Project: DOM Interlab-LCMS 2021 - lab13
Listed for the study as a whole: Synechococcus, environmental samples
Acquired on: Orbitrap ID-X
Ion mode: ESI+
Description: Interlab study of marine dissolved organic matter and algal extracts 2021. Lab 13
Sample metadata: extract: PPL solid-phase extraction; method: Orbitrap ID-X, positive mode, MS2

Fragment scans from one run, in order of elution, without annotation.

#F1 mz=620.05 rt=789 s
strong (>30%): 620.05
medium (5-30%): 620.00 173.54 119.20
weak (<5%): 299.08 248.77 247.04 233.35 207.34 183.30 173.53 173.30 149.24 147.23 145.24 137.23 133.23 121.22 109.21 107.19 95.18 93.97

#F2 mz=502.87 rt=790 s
strong (>30%): 487.79 313.55 229.37 221.37 203.33 173.54 161.29 151.23 147.26 133.23 125.22 123.24 123.20 109.21 97.20 95.18 81.15
medium (5-30%): 469.82

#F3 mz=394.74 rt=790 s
strong (>30%): 378.71 196.32 195.32 133.22 89.15
medium (5-30%): 379.71 379.68 363.65 173.54 149.28 137.23 109.21 107.19 95.18 90.15 83.17 81.15 71.16 69.14

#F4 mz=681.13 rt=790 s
strong (>30%): 484.85 483.85 313.58 245.38 227.35
medium (5-30%): 314.59 246.39 228.36 189.30 173.54 171.27 125.22 97.20
weak (<5%): 665.12 664.11 607.99 495.76 109.21 107.19 95.18 83.17 81.15

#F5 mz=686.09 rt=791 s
strong (>30%): 686.09
medium (5-30%): 497.80 429.60
weak (<5%): 653.99 523.88 498.81 444.44 431.51 408.30 361.38 359.38 354.76 313.69 313.58 228.09 173.55 173.54 158.09 123.24 106.11 97.12 96.92

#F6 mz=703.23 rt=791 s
strong (>30%): 703.23 503.81 133.22 89.15
medium (5-30%): 504.81 221.36 177.29 134.22 130.22 87.13
weak (<5%): 686.19 459.74 415.67 327.53 309.50 283.46 265.43 178.29 175.27 173.54 131.20 90.15

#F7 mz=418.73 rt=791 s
strong (>30%): 387.66 245.42 217.36 203.33 189.30 125.22
medium (5-30%): 401.69 388.66 259.45 231.39 185.30 167.31 153.24 149.28 139.25 135.25 107.19 97.20 83.17

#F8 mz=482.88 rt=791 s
strong (>30%): 283.46 133.22 89.15
medium (5-30%): 482.88 285.49 284.46 177.29 163.24
weak (<5%): 465.84 299.52 239.39 195.32 149.21 134.22 130.22 105.14 90.15

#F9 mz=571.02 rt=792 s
strong (>30%): 371.60 133.22 89.15
medium (5-30%): 571.02 372.60 327.53 283.46 177.29 134.22 130.22
weak (<5%): 553.98 239.39 221.36 178.29 173.55 173.54 90.15 87.13

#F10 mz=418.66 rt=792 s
strong (>30%): 387.66 259.45 245.42 203.33 189.30 125.22 111.19 97.20 83.17
medium (5-30%): 401.69 388.66 231.39 217.36 201.31 185.30 171.27 157.24 149.28 139.21

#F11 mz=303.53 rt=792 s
strong (>30%): 303.53
medium (5-30%): 303.61 275.51 237.67 173.55 147.26 146.86 146.85 135.25 131.21 121.22 113.17 109.21 107.19 101.35 95.18 91.14 81.15 67.06

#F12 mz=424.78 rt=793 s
strong (>30%): 239.39 133.22 89.15
medium (5-30%): 424.70 407.74 240.39 195.32 177.29 71.16
weak (<5%): 424.73 424.42 408.75 375.66 173.54 151.25 149.17 130.22 109.21 107.19 95.18 85.19 69.14

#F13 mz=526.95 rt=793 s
strong (>30%): 327.53 133.22 89.15
medium (5-30%): 527.04 526.95 328.53 177.29 130.22
weak (<5%): 509.91 283.54 283.46 270.55 239.39 221.36 134.22 90.15

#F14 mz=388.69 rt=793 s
strong (>30%): 339.59 325.56 307.53
medium (5-30%): 340.59 326.56 308.54 289.50 279.51 251.49 173.55 135.25 121.22 111.15 109.21 95.18 81.15
weak (<5%): 388.74 85.11

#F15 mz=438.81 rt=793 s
strong (>30%): 239.39 133.22 89.15
medium (5-30%): 240.39 177.29
weak (<5%): 421.77 195.32 151.25

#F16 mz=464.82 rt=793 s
strong (>30%): 229.37
medium (5-30%): 303.48 283.46 257.43 230.37 133.22 89.15
weak (<5%): 464.81 464.77 335.54 259.41 215.34 177.29 173.54 125.22 123.24 97.20 71.16

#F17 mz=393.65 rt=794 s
strong (>30%): 195.32 89.15
medium (5-30%): 393.65 377.70 151.25 133.22 117.17
weak (<5%): 393.67 223.34 177.29 173.54 107.18 71.16 69.14

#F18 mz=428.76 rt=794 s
strong (>30%): 411.72 379.66 361.63 347.60 329.57 301.44 205.40 189.30 149.28 135.25 123.24 121.22 109.21 107.19 95.18 83.17 81.15 69.14
medium (5-30%): 428.67 397.69 393.69 380.67

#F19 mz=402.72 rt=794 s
strong (>30%): 353.62 339.59 321.56 307.57 303.53 293.54 275.51 109.21 95.18 81.15
medium (5-30%): 385.68 354.62 308.57 277.53 135.25 123.24 67.12

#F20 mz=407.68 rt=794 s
strong (>30%): 407.68 195.32
medium (5-30%): 149.17 133.22 129.22 89.15 87.13 71.16 69.14
weak (<5%): 407.72 391.73 375.66 227.43 209.31 197.39 177.29 173.55 173.54 163.26 107.18 103.14 95.18

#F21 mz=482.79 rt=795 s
strong (>30%): 283.46 133.22 89.15
medium (5-30%): 482.88 284.46 177.29
weak (<5%): 465.84 239.39 195.32 134.22 130.22 90.15

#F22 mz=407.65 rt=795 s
strong (>30%): 407.68 195.32
medium (5-30%): 149.17 133.22 129.22 89.15 87.13 71.16 69.14
weak (<5%): 407.72 389.69 389.67 375.66 375.63 239.39 209.31 177.29 163.26 151.25 121.22 109.21 85.19

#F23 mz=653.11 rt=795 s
strong (>30%): 455.82 313.58 217.36
medium (5-30%): 653.04 626.07 456.83 314.59 313.56 239.47 218.36 173.55 173.54 125.22 109.21 107.19 100.21 97.20 95.18 81.15
weak (<5%): 476.83 352.17 83.17

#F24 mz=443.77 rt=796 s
strong (>30%): 427.74 426.76 384.67 377.68 371.63 315.51 297.48 287.48 279.51 173.54 159.22 134.20 109.21 95.18 81.15
medium (5-30%): 416.73 403.68 304.53 141.27 125.22 123.24 71.16

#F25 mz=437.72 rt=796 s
strong (>30%): 239.39 133.22 89.15
medium (5-30%): 177.29
weak (<5%): 421.77 195.32 151.25 130.22

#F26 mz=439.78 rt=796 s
strong (>30%): 240.39 239.39 133.22 89.15
medium (5-30%): 241.39 177.29 151.25 134.22 90.15
weak (<5%): 439.66 422.77 236.29 196.32 195.32 178.29 173.54 130.22

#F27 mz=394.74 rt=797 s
strong (>30%): 195.32 89.15
medium (5-30%): 196.32 177.29 133.22
weak (<5%): 377.70 151.25 130.22 107.18

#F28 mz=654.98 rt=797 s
strong (>30%): 638.94 637.94 582.82 581.82 525.70
medium (5-30%): 655.02 526.71 469.58 393.48 337.36 173.54
weak (<5%): 239.28 173.27 147.26 133.23 123.24 109.21

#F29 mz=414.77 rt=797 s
strong (>30%): 308.60
medium (5-30%): 414.77 309.60 150.26 109.21 95.18 86.15
weak (<5%): 365.67 365.63 333.57 215.38 137.27 123.24 121.22 118.15 107.19 83.17 81.15 69.14

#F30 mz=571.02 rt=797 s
strong (>30%): 371.60 133.22 89.15
medium (5-30%): 571.02 372.60 327.53 283.46 177.29 173.54 134.22 130.22
weak (<5%): 554.98 553.98 239.39 221.36 178.29 90.15 87.13

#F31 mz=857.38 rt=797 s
strong (>30%): 498.88 497.88 313.58 259.41
medium (5-30%): 314.59 260.41 227.35 203.33 173.55 173.54 125.22
weak (<5%): 713.28 393.46 354.88 271.76 254.61 204.33 173.56 157.28 153.24 135.21 97.20

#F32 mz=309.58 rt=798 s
strong (>30%): 161.26 135.18
medium (5-30%): 292.56 274.53 177.23 173.54 147.19 124.24 123.24 111.23 110.21 109.21 97.20 96.18 95.18 83.17 81.15 71.16 69.14
weak (<5%): 275.92 146.85 146.84

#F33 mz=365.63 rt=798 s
strong (>30%): 333.57 305.55 249.43
medium (5-30%): 365.63 334.58 306.55 263.46 235.40 221.37 179.28 173.54 151.25 109.21 95.18 87.13 69.14
weak (<5%): 365.67

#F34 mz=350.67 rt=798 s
strong (>30%): 152.25 151.25 89.15
medium (5-30%): 319.58 319.54 173.54 153.25 133.22 118.17 117.17 109.21 95.18 90.15 81.15 71.16 69.14
weak (<5%): 123.17

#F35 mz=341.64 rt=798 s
strong (>30%): 341.74 341.60 341.55
medium (5-30%): 341.59 301.55 301.37 292.87 173.54 168.83 154.70 151.26 150.96 146.86 146.85 127.20 95.18 86.15 85.16 83.17 81.15 71.16 69.14

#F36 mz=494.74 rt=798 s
strong (>30%): 495.06 494.84 494.81 494.74 173.54
medium (5-30%): 459.77 453.71 445.74 283.46 185.32 163.24 161.26 149.28 145.25 135.21 125.22 123.24 109.21 97.20 95.18 83.17 69.14

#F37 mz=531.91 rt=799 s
strong (>30%): 173.54 161.29 151.25 149.28 137.23 135.25 133.23 123.24 121.22 109.21 95.18 89.15
medium (5-30%): 491.80 483.79 319.95 302.23 147.26 123.20 107.19 97.16 81.11

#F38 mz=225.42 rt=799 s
strong (>30%): 225.42 162.13 141.14 118.10
medium (5-30%): 185.17 173.54 144.10 143.26 142.10 140.13 117.09 114.08 100.21 100.07 99.06 83.17
weak (<5%): 225.38 225.35 155.14 115.08 61.10 55.11

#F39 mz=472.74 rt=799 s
strong (>30%): 440.68 236.29 176.21 144.21
medium (5-30%): 441.68 405.70 391.67 380.60 373.64 345.62 237.29 222.26 205.40 178.23 163.31 136.18 135.25 135.14 123.24 109.21 95.18 81.15

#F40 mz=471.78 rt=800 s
strong (>30%): 440.68 236.29 176.21 144.21
medium (5-30%): 471.78 423.73 405.70 391.67 380.60 373.64 345.62 222.26 205.40 191.37 178.23 136.18 135.25 135.14 121.22 109.21 95.18 81.15

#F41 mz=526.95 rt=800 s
strong (>30%): 327.53 133.22 89.15
medium (5-30%): 527.04 526.95 509.91 328.53 239.39 177.29 130.22
weak (<5%): 526.84 510.91 283.54 283.46 221.36 195.32 178.29 134.22 90.15 87.13

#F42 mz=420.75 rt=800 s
strong (>30%): 259.41 229.37
medium (5-30%): 291.47 239.39 230.37 215.34 203.33 133.22 125.22 89.15
weak (<5%): 271.46 260.42 173.54 171.31 97.20 71.16

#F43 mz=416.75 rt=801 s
strong (>30%): 367.65 335.59 321.60 317.56
medium (5-30%): 399.71 385.68 368.65 353.62 349.62 339.63 336.59 318.57 307.57 289.54 137.27 123.24 109.21 95.18 81.15

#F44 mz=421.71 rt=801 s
strong (>30%): 421.71
medium (5-30%): 239.39 230.37 229.37 195.32 133.22 89.15
weak (<5%): 421.74 421.66 403.66 389.69 260.42 240.39 173.54 149.17 143.25 130.22 127.24 109.21 95.18 71.16 69.14

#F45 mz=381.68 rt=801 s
strong (>30%): 350.62 349.62 331.59 321.60 196.32 195.32 123.24 109.21 95.18 89.15 69.14
medium (5-30%): 381.68 381.65 381.58 364.68 349.66 133.22 121.22 83.17 81.15

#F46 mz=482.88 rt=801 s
strong (>30%): 285.46 284.46 283.46 133.22 89.15
medium (5-30%): 467.85 286.47 178.29 177.29 173.55 173.54 135.22 134.22 130.22 109.21 91.15 90.15
weak (<5%): 468.85 467.74 435.78 435.75 417.75

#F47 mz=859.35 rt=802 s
strong (>30%): 843.32 825.28 807.26 789.23 213.32 173.54
medium (5-30%): 824.28 806.25 788.22 771.20 552.84 551.83 534.81 504.61 488.51 487.84 439.72 227.33 195.29 161.26 157.26 138.55

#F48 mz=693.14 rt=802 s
strong (>30%): 495.86 311.57 259.41
medium (5-30%): 496.86 312.57 260.42 203.33 189.30 153.24 146.85 135.25 125.22 123.24 97.20 95.18 93.16 81.15
weak (<5%): 693.06 360.00 227.35 179.14 173.54

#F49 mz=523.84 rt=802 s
strong (>30%): 523.84 473.76 456.73 455.73 437.70
medium (5-30%): 523.88 474.76 438.71 427.71 401.63 383.60 365.57 327.52 299.50 245.40 173.54 155.22 127.20 109.21 95.18 83.13 81.15

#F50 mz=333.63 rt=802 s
strong (>30%): 151.25 89.15
medium (5-30%): 333.57 305.55 277.49 165.22 133.22 107.18 85.19 71.16 59.11
weak (<5%): 301.51 173.55 173.54 130.22 90.15

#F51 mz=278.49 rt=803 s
strong (>30%): 278.49 166.25 151.21
medium (5-30%): 219.27
weak (<5%): 167.26

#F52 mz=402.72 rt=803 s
strong (>30%): 353.62 339.59 321.56 303.53 293.54
medium (5-30%): 354.62 340.59 335.59 322.57 275.51 265.52 123.24 121.22 109.21 95.18 81.15
weak (<5%): 402.67

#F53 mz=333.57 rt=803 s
strong (>30%): 151.25 89.15
medium (5-30%): 333.61 333.57 305.55 277.49 133.22 130.22 85.19 71.16 59.11
weak (<5%): 333.67 301.52 165.22 107.18 95.18 69.14

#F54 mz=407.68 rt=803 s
strong (>30%): 407.68 195.32
medium (5-30%): 133.22 89.15
weak (<5%): 407.71 389.69 375.66 197.39 177.29 173.55 173.54 151.25 149.17 121.22 109.21 107.18 103.14 95.18 93.16 81.15 71.16 69.14

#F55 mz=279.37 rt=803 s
strong (>30%): 279.37 219.27
medium (5-30%): 279.49 201.25 167.26 166.25
weak (<5%): 279.51 220.28 173.54 152.22 151.21

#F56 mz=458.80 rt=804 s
strong (>30%): 391.67 359.61 339.57 308.60 173.25 109.21 95.18
medium (5-30%): 441.74 409.70 392.68 373.68 363.69 360.62 349.62 317.56 309.61 173.55 155.22 137.20 121.22 83.17 81.15

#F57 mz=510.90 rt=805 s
strong (>30%): 511.01 283.56 282.56 255.50 255.48 254.50
medium (5-30%): 510.90 510.85 510.83 510.82 457.73 300.61 283.46 282.58 281.57 272.55 271.54 256.49 254.52 173.55 109.21 89.15

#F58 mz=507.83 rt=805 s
strong (>30%): 507.87 507.83
medium (5-30%): 489.84 467.74 459.77 173.55 173.54 149.28 121.22 109.21 95.18 83.17 69.14
weak (<5%): 491.82 467.77 459.73 159.27 135.25 133.23 123.24 93.16 81.15

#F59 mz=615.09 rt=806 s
strong (>30%): 615.09 415.67 133.22 89.15
medium (5-30%): 599.05 598.05 416.67 177.29 173.54 130.21 87.13 85.19
weak (<5%): 614.98 371.60 327.53 283.46 271.53 221.36 134.22 131.20 117.21 90.15

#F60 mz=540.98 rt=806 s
strong (>30%): 327.53 133.22 89.15
medium (5-30%): 541.07 540.98 540.95 540.87 328.53 307.53 177.29 173.54 134.22 109.21 87.13 73.10
weak (<5%): 523.94 283.46 239.39 221.36 123.24 83.17 71.16
